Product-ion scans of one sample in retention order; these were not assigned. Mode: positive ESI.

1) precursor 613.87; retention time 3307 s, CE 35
  206.50; 455
  537.96; 481
  564.91; 1000
  576.59; 656

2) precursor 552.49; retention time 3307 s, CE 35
  478.42; 1000
  509.27; 531
  550.50; 563

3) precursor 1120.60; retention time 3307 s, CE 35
  784.23; 1000

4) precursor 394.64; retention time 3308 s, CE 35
  139.07; 77
  141.19; 202
  279.56; 115
  295.22; 140
  306.21; 113
  306.99; 140
  312.14; 231
  324.54; 293
  327.20; 383
  331.39; 320
  344.95; 249
  347.94; 286
  359.20; 400
  376.45; 577
  377.26; 1000

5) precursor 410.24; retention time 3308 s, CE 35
  122.79; 473
  150.20; 1000
  324.65; 381
  392.60; 506

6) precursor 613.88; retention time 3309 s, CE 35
  235.17; 1000
  253.50; 719
  329.17; 896
  382.18; 890
  454.31; 943
  534.00; 654
  567.04; 297

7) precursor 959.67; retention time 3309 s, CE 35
  340.66; 1000

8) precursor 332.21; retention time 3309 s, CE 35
  123.26; 130
  142.31; 429
  179.28; 140
  206.37; 150
  209.20; 313
  243.26; 203
  291.14; 377
  314.18; 305
  315.15; 1000

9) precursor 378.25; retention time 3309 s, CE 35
  140.94; 543
  163.02; 145
  165.23; 705
  215.00; 514
  230.47; 986
  315.07; 1000
  321.02; 274
  332.16; 434
  336.95; 257
  343.38; 908
  347.12; 274
  361.08; 461

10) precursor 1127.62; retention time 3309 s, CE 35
  1085.73; 1000

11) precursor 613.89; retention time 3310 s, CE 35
  493.37; 229
  530.72; 1000
  608.63; 207

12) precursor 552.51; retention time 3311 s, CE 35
  215.20; 640
  285.53; 253
  356.49; 301
  419.95; 354
  507.09; 1000
  507.92; 349
  533.73; 969
  535.55; 372

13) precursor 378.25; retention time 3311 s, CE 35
  108.96; 69
  145.01; 136
  152.95; 81
  154.76; 155
  158.98; 69
  166.68; 51
  175.10; 209
  176.66; 57
  179.18; 93
  255.22; 100
  289.10; 112
  291.35; 137
  318.20; 219
  319.03; 176
  329.29; 100
  343.37; 179
  360.46; 1000
  361.29; 501
  372.07; 63

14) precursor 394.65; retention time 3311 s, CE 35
  122.95; 174
  230.02; 226
  243.38; 871
  249.19; 290
  280.10; 709
  281.32; 161
  307.95; 408
  353.45; 303
  375.82; 553
  376.78; 1000
  377.40; 108

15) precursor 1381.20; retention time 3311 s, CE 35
  1123.21; 1000
  1311.31; 699

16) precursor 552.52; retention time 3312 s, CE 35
  410.41; 1000

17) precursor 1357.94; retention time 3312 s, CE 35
  1204.01; 1000

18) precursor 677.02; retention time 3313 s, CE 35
  242.29; 132
  274.19; 535
  315.01; 215
  474.37; 135
  574.22; 93
  641.28; 848
  659.29; 1000
  666.58; 191

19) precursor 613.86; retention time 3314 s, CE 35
  334.51; 672
  473.22; 667
  512.61; 95
  553.80; 284
  586.16; 1000

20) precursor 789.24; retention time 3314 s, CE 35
  278.05; 268
  603.40; 269
  640.63; 322
  659.14; 190
  690.26; 503
  697.04; 1000

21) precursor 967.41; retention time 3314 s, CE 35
  589.27; 944
  815.21; 861
  850.57; 1000
  964.84; 943

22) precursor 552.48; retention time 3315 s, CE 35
  380.98; 268
  418.97; 172
  522.94; 429
  530.37; 369
  534.92; 1000

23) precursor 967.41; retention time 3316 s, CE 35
  793.69; 271
  808.56; 504
  965.03; 1000

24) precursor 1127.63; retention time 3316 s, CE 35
  897.14; 1000

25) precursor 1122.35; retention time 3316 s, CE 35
  575.25; 94
  621.00; 135
  822.86; 139
  990.25; 1000
  990.96; 433
  1122.27; 418

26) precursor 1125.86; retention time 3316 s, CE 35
  793.00; 1000

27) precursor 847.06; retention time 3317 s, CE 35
  357.78; 471
  359.07; 528
  535.57; 1000

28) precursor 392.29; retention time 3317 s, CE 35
  148.93; 1000
  149.82; 171
  152.92; 89
  166.96; 46
  167.73; 244
  179.24; 78
  181.04; 168
  194.88; 153
  203.24; 63
  210.66; 103
  261.13; 93
  273.48; 105
  276.15; 147
  278.72; 527
  280.13; 367
  329.10; 342
  334.89; 340
  343.44; 170
  346.20; 58
  349.07; 196
  356.85; 144
  374.32; 145
  374.97; 205

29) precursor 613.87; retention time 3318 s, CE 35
  405.29; 708
  507.59; 1000
  540.09; 574

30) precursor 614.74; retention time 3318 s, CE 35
  326.04; 100
  479.64; 88
  487.68; 1000
  519.21; 300
  596.18; 315
  614.96; 229

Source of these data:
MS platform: LTQ-FT (Thermo Fisher Scientific)
Run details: blank or medium control
Study: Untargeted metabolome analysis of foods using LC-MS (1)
